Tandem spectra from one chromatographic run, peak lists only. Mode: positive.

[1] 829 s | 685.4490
**large [above 33% of base peak]** 685.449
**small [below 8%]** 583.465; 95.085; 437.223; 485.291; 220.170; 430.346; 673.075; 654.387; 344.181; 174.029; 171.119; 96.090; 284.101; 484.280; 250.173; 494.301; 163.118

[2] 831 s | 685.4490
**large [above 33% of base peak]** 685.448
**small [below 8%]** 583.462; 496.287; 326.972; 364.114; 497.298; 113.071; 365.126; 111.843; 675.344; 220.178; 496.314; 484.281

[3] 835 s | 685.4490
**large [above 33% of base peak]** 685.448
**small [below 8%]** 484.289; 530.277; 460.985; 483.228; 175.118; 380.097; 667.458; 485.461; 494.277; 245.040; 123.048; 387.250; 106.073; 199.150; 460.753; 531.250; 555.432

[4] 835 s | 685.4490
**large [above 33% of base peak]** 685.447
**small [below 8%]** 86.093; 305.216; 221.159; 530.262; 499.296; 529.297; 513.657; 484.280; 401.008; 283.047; 674.575; 496.291; 557.459; 532.278; 166.124; 172.114; 500.790

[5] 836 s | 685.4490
**large [above 33% of base peak]** 685.451
**small [below 8%]** 94.045; 532.008; 496.304; 265.030; 321.147; 351.209; 442.235; 95.088; 149.047; 450.157; 513.311; 529.258; 441.848; 519.398; 557.453; 278.105; 289.195

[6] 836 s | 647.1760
**large [above 33% of base peak]** 647.177
**small [below 8%]** 439.209; 495.277; 327.078; 383.150; 496.277; 278.091; 358.076; 547.300; 283.050; 283.028; 239.074; 545.170

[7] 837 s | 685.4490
**large [above 33% of base peak]** 685.447
**small [below 8%]** 484.288; 496.284; 495.272; 611.406; 237.092; 342.023; 429.235; 250.073; 531.303; 227.060; 282.283; 430.350; 558.461; 144.990; 221.162; 338.709; 463.248

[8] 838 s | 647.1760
**large [above 33% of base peak]** 647.178
**small [below 8%]** 439.215; 495.277; 383.144; 564.797; 267.002; 241.086; 439.345; 327.086; 607.397; 384.140; 116.052; 439.285; 239.086; 237.081; 226.053; 546.311; 363.179

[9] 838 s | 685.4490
**large [above 33% of base peak]** 685.448
**small [below 8%]** 496.289; 174.032; 479.687; 133.080; 282.287; 327.069; 497.059; 323.300; 484.287; 609.435; 386.204; 321.159; 341.034; 623.812; 230.056; 549.347; 143.090

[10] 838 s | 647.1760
**large [above 33% of base peak]** 647.176
**small [below 8%]** 383.137; 495.270; 439.216; 603.437; 542.296; 546.291; 454.073; 508.087; 390.229; 440.217; 440.259; 301.098; 269.001; 225.066; 551.331; 564.317; 645.474

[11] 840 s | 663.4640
**large [above 33% of base peak]** 495.274; 439.211; 383.148
**medium [8-33%]** 327.083; 496.278; 440.214; 551.339; 384.151
**small [below 8%]** 328.086; 497.281; 552.342; 441.220; 251.052; 607.399; 307.116; 147.121; 124.093

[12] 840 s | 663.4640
**large [above 33% of base peak]** 495.275; 439.212; 383.147
**medium [8-33%]** 327.084; 496.279; 440.215; 551.337; 384.152
**small [below 8%]** 328.088; 552.349; 497.283; 251.057; 124.092; 441.240

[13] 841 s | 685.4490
**large [above 33% of base peak]** 685.446
**small [below 8%]** 496.291; 539.367; 373.284; 484.246; 633.126; 259.055; 452.176; 529.259; 539.456; 631.376; 618.461; 243.183; 482.075; 607.801; 674.357; 541.373; 530.269

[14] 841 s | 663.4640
**large [above 33% of base peak]** 495.276; 439.211; 383.148
**medium [8-33%]** 327.086; 496.281; 440.215; 551.340
**small [below 8%]** 384.150; 124.091; 497.271; 328.094; 441.225; 552.351; 293.111; 607.391; 251.050

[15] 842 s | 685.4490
**large [above 33% of base peak]** 685.449
**small [below 8%]** 496.294; 497.306; 530.292; 433.312; 101.077; 121.017; 485.273; 617.276; 165.075; 244.062; 207.144; 271.162; 295.113; 543.292; 542.404; 186.013; 532.295

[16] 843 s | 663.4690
**large [above 33% of base peak]** 495.275; 439.211; 383.149
**medium [8-33%]** 496.281; 327.085; 440.215; 384.155; 124.091
**small [below 8%]** 551.338; 328.087; 497.288; 441.215; 552.339; 385.148; 495.338; 127.121; 363.176; 307.112

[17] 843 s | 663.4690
**large [above 33% of base peak]** 495.275; 439.212; 383.147
**medium [8-33%]** 496.278; 327.085; 440.215; 551.342
**small [below 8%]** 124.092; 384.152; 328.087; 663.466; 497.274; 552.341; 251.053; 307.221; 441.225; 125.091; 508.203

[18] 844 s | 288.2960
**large [above 33% of base peak]** 88.079; 106.090
**medium [8-33%]** 288.293; 70.070; 270.298; 102.096; 107.092; 85.104
**small [below 8%]** 105.071; 70.064; 249.037; 89.081; 148.015; 191.100; 103.097; 128.067; 66.041; 102.088

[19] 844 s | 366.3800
**large [above 33% of base peak]** 284.301
**medium [8-33%]** 102.094; 285.308; 200.207; 88.079
**small [below 8%]** 199.975; 116.113; 324.331; 165.985; 128.138; 326.965; 83.056; 228.244; 166.987; 83.088; 158.157; 74.066; 167.085

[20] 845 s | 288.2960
**large [above 33% of base peak]** 88.081
**medium [8-33%]** 288.297; 106.090; 70.068; 102.096; 270.281
**small [below 8%]** 179.011; 124.089; 148.095; 71.073; 245.111; 71.085; 85.107; 213.055; 168.001; 71.066; 89.079; 91.059

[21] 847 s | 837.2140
**large [above 33% of base peak]** 837.211
**small [below 8%]** 752.931; 283.059; 752.445; 221.094; 343.037

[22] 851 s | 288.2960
**large [above 33% of base peak]** 88.078; 106.089; 288.296
**medium [8-33%]** 270.288; 178.972; 271.288; 70.067; 102.088; 71.088
**small [below 8%]** 148.091; 251.000; 151.130; 160.088; 242.258; 222.961; 190.125; 150.157; 154.068

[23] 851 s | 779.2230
**large [above 33% of base peak]** 779.223
**small [below 8%]** 357.078; 264.275; 283.045; 227.200

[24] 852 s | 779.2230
**large [above 33% of base peak]** 779.222
**small [below 8%]** 283.055; 777.594; 147.071; 698.411

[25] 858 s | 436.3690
**large [above 33% of base peak]** 91.058
**medium [8-33%]** 181.105; 166.082; 106.069
**small [below 8%]** 165.072; 182.112; 92.059; 120.085; 167.084; 436.370; 116.060; 172.122; 65.038; 250.262; 83.085; 165.091

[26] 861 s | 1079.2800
**large [above 33% of base peak]** 1079.281
**small [below 8%]** 1077.276

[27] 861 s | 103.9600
**large [above 33% of base peak]** 92.057; 93.060; 65.043; 91.043

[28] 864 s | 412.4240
**large [above 33% of base peak]** 230.253
**medium [8-33%]** 212.244; 227.207; 231.257
**small [below 8%]** 171.028; 159.028; 226.222; 213.249; 95.089; 394.410; 109.105; 205.021; 107.089; 116.058; 142.995

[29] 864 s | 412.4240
**large [above 33% of base peak]** 230.253
**medium [8-33%]** 212.242; 227.207; 231.256
**small [below 8%]** 213.245; 171.027; 394.416; 159.024; 116.056; 205.021; 228.210

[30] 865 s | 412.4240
**large [above 33% of base peak]** 230.254
**medium [8-33%]** 212.243; 231.255; 227.205
**small [below 8%]** 394.414; 213.247; 171.029; 95.088; 228.214; 226.221; 159.028; 71.088; 205.018; 109.105; 81.073

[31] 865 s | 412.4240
**large [above 33% of base peak]** 230.253
**medium [8-33%]** 212.243; 231.257; 227.206
**small [below 8%]** 213.244; 171.030; 159.026; 394.405; 205.018; 109.105; 226.219; 95.088; 85.105; 228.206; 232.256; 81.074

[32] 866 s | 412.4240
**large [above 33% of base peak]** 230.253
**medium [8-33%]** 212.243; 231.257; 227.204
**small [below 8%]** 213.247; 159.026; 95.087; 394.404; 205.013; 232.263; 116.055; 171.025

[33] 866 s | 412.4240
**large [above 33% of base peak]** 230.254
**medium [8-33%]** 212.242; 231.257; 227.205
**small [below 8%]** 213.245; 116.054; 226.222; 95.090; 171.023; 159.029; 81.074; 232.261; 205.014; 394.409

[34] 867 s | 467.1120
**large [above 33% of base peak]** 467.109
**small [below 8%]** 224.054; 299.331; 274.112; 424.450; 269.254; 127.049; 227.034; 240.235; 293.135; 347.155; 275.339; 125.104; 258.053; 266.070; 102.094; 105.070; 173.036

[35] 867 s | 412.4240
**large [above 33% of base peak]** 230.254
**medium [8-33%]** 212.243; 231.257; 227.208
**small [below 8%]** 95.089; 109.104; 159.028; 226.224; 228.204; 116.979; 171.027; 116.058; 326.976; 213.250; 71.088; 85.101

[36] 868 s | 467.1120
**large [above 33% of base peak]** 467.110
**small [below 8%]** 160.005; 184.126; 315.191; 341.025; 72.049; 270.152; 341.370; 59.033; 338.308; 298.307; 121.104; 397.347; 98.067; 165.090; 135.123; 149.030; 357.083

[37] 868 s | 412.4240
**large [above 33% of base peak]** 230.254
**medium [8-33%]** 212.243; 231.258
**small [below 8%]** 227.207; 213.245; 226.223; 95.089; 394.410; 116.059; 159.026; 109.107; 205.016; 228.207; 107.089; 161.027; 171.029; 395.411

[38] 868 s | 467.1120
**large [above 33% of base peak]** 467.112
**small [below 8%]** 244.268; 95.090; 83.090; 197.015; 105.076; 225.090; 280.232; 280.097; 424.463; 116.056; 187.128; 304.874; 109.106; 135.024; 240.233; 240.251; 298.324

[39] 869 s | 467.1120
**large [above 33% of base peak]** 467.111
**small [below 8%]** 240.234; 225.075; 212.045; 211.016; 332.161; 331.142; 258.261; 213.168; 226.271; 115.058; 154.095; 159.124; 183.121; 270.277; 298.323; 116.060; 108.049

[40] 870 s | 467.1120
**large [above 33% of base peak]** 467.111
**small [below 8%]** 121.108; 407.428; 172.115; 88.079; 209.035; 420.017; 283.049; 298.190; 299.327; 439.322; 91.061; 253.082; 357.143; 401.224; 190.001; 428.353; 73.056

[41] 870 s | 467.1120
**large [above 33% of base peak]** 298.316; 268.116; 200.239; 162.092
**medium [8-33%]** 165.109; 376.414; 280.278; 95.086; 242.094; 116.055; 135.018; 373.269; 242.259; 176.086; 276.191; 83.051; 97.104; 199.140

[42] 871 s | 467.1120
**large [above 33% of base peak]** 467.114
**medium [8-33%]** 298.323; 175.120; 453.708
**small [below 8%]** 260.045; 95.093; 270.258; 80.053; 400.207; 431.004; 185.026; 285.069; 320.235; 88.072; 386.315; 146.103; 240.236; 177.122

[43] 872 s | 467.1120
**large [above 33% of base peak]** 467.113
**medium [8-33%]** 214.069; 287.125; 93.069; 288.049; 95.090; 293.717; 83.086; 299.326; 265.998; 75.049; 266.023; 71.052; 135.127; 200.116; 171.014; 223.186; 373.271

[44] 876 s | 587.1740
**large [above 33% of base peak]** 587.172
**small [below 8%]** 237.078; 239.088; 209.072; 385.169; 142.068; 487.275; 308.305; 122.070; 308.289; 310.146; 224.245; 306.103; 198.039; 238.081; 241.073; 334.161; 387.237

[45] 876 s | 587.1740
**large [above 33% of base peak]** 587.172
**small [below 8%]** 387.212; 239.083; 578.684; 375.222; 238.087; 237.084; 268.977; 577.013; 347.659; 240.087; 242.073; 419.201; 576.065; 385.177; 497.245; 373.384; 585.458

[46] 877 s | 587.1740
**large [above 33% of base peak]** 587.173
**small [below 8%]** 375.224; 585.491; 387.214; 238.089; 516.394; 241.082; 585.438; 387.185; 445.040; 274.071; 147.120; 518.032; 522.120; 542.477; 494.725; 227.171; 333.249

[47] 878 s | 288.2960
**large [above 33% of base peak]** 106.089; 88.079
**medium [8-33%]** 70.070; 164.084; 252.950; 178.955; 248.014; 163.018
**small [below 8%]** 89.082; 148.056; 69.999; 108.093; 173.125; 249.995; 125.056; 247.030; 260.919; 71.091

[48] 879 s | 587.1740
**large [above 33% of base peak]** 239.071; 585.471; 375.220; 339.101; 501.275; 306.299; 321.160; 345.243; 185.041; 585.530
**medium [8-33%]** 359.233; 101.116; 137.019; 219.136; 120.096; 226.064; 291.178; 335.312

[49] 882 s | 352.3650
**large [above 33% of base peak]** 352.365
**medium [8-33%]** 86.100
**small [below 8%]** 156.140; 140.112; 81.075; 127.103; 142.130; 152.145; 229.046; 112.075; 157.143; 87.102; 270.062; 170.157; 82.078; 85.104; 198.185; 80.064

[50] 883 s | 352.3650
**large [above 33% of base peak]** 352.364
**medium [8-33%]** 86.100
**small [below 8%]** 142.126; 156.142; 140.112; 84.082; 112.080; 184.178; 89.081; 157.144; 170.154

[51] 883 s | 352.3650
**large [above 33% of base peak]** 352.365
**medium [8-33%]** 86.099
**small [below 8%]** 142.125; 156.143; 95.090; 112.081; 140.110; 213.011; 87.098; 71.088; 84.084

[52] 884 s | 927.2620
**large [above 33% of base peak]** 927.262
**small [below 8%]** 549.063

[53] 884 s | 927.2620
**large [above 33% of base peak]** 927.262
**small [below 8%]** 343.020; 355.084; 342.027

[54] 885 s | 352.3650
**large [above 33% of base peak]** 352.365
**medium [8-33%]** 86.100
**small [below 8%]** 156.144; 87.104; 84.085; 234.033; 73.047; 170.161; 140.108; 99.067; 85.106; 95.090; 270.048; 83.089; 243.857; 79.056

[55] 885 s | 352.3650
**large [above 33% of base peak]** 352.365
**medium [8-33%]** 86.099
**small [below 8%]** 87.104; 314.294; 156.142; 266.999; 123.116; 73.049; 129.082; 229.035; 140.109; 170.160; 142.131; 81.075; 95.090; 212.010; 105.960; 109.103

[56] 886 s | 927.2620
**large [above 33% of base peak]** 927.262

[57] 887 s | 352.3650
**large [above 33% of base peak]** 352.366
**medium [8-33%]** 86.100
**small [below 8%]** 87.103; 81.072; 250.972; 229.047; 212.014; 140.113; 73.048; 69.074; 142.130; 85.108; 128.100; 170.981; 270.078; 107.090; 71.086; 130.966

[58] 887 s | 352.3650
**large [above 33% of base peak]** 352.364; 86.099
**small [below 8%]** 156.141; 250.975; 212.013; 87.100; 187.011; 69.074; 84.088; 337.289; 132.957; 267.009; 267.143; 81.077; 105.954; 95.091; 91.059; 73.044

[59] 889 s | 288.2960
**large [above 33% of base peak]** 88.080; 106.090; 288.300
**medium [8-33%]** 70.067; 206.991; 270.278; 248.989; 203.008; 104.056
**small [below 8%]** 107.095; 83.091; 202.095; 102.093; 104.073; 178.973; 244.252; 85.100; 134.099

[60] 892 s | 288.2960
**large [above 33% of base peak]** 106.091; 88.078; 70.069; 288.295
**medium [8-33%]** 102.094; 250.977; 71.071; 134.997
**small [below 8%]** 151.098; 224.907; 242.098; 250.997; 91.059; 177.992; 178.989; 205.023; 233.150; 277.088

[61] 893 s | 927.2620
**large [above 33% of base peak]** 927.263
**small [below 8%]** 927.526; 926.765

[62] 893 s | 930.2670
**large [above 33% of base peak]** 930.260
**small [below 8%]** 928.265

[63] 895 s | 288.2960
**large [above 33% of base peak]** 106.089; 88.080; 288.299
**medium [8-33%]** 70.071; 185.032; 250.959; 271.304
**small [below 8%]** 165.044; 248.999; 89.075; 79.058; 89.086; 166.880; 270.289; 150.070; 68.056; 166.074; 86.108

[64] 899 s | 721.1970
**large [above 33% of base peak]** 721.197
**small [below 8%]** 720.518; 721.478; 721.533

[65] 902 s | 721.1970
**large [above 33% of base peak]** 721.198
**small [below 8%]** 157.012; 188.027; 533.386; 627.362; 147.066; 626.849; 420.157; 523.298; 539.382; 621.367; 629.405; 680.492; 240.235; 546.805; 319.348; 428.870; 707.673

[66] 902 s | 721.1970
**large [above 33% of base peak]** 721.197
**small [below 8%]** 109.082; 73.049; 644.440; 151.084; 285.063; 157.148; 655.413; 372.331; 432.977; 537.352; 89.061; 308.302; 324.992; 207.104; 324.084; 542.383; 614.353

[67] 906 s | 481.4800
**large [above 33% of base peak]** 240.238
**medium [8-33%]** 242.254; 88.079; 241.242
**small [below 8%]** 243.257; 212.243; 224.243; 252.242; 254.255; 89.079; 451.471

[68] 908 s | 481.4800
**large [above 33% of base peak]** 240.238; 88.079
**medium [8-33%]** 242.253; 241.240
**small [below 8%]** 243.258; 72.048; 252.239; 224.242; 254.259; 212.240; 297.310

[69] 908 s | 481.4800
**large [above 33% of base peak]** 240.238
**medium [8-33%]** 242.254; 88.079; 241.241
**small [below 8%]** 243.257; 212.243; 89.081; 72.047; 252.247; 129.123; 220.054; 242.298

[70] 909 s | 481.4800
**large [above 33% of base peak]** 240.238
**medium [8-33%]** 242.252; 88.079; 241.242
**small [below 8%]** 243.252; 252.235; 72.047; 254.257; 89.083

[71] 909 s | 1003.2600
**large [above 33% of base peak]** 1003.261
**small [below 8%]** 1001.723; 849.484; 291.238; 850.477; 693.475; 851.526; 676.475; 983.712; 984.683; 678.482; 675.472; 694.480; 356.068; 675.445; 349.238; 329.214; 679.505

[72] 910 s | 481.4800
**large [above 33% of base peak]** 240.238
**medium [8-33%]** 242.253; 88.078; 241.241
**small [below 8%]** 243.257; 70.065; 254.257; 212.242; 100.076

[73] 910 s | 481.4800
**large [above 33% of base peak]** 240.238
**medium [8-33%]** 242.253; 88.079; 241.242
**small [below 8%]** 243.253; 252.236; 72.049; 254.255; 212.249

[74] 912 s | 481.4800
**large [above 33% of base peak]** 240.237
**medium [8-33%]** 242.254; 88.079; 241.239
**small [below 8%]** 243.258; 224.244; 212.253; 89.082; 254.246; 451.476

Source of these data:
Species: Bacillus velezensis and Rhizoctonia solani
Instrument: Xevo G2 Q-Tof
Preparation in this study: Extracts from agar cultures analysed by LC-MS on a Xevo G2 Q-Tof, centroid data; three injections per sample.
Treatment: co-culture with R. solani
Setting: interaction zone
Title: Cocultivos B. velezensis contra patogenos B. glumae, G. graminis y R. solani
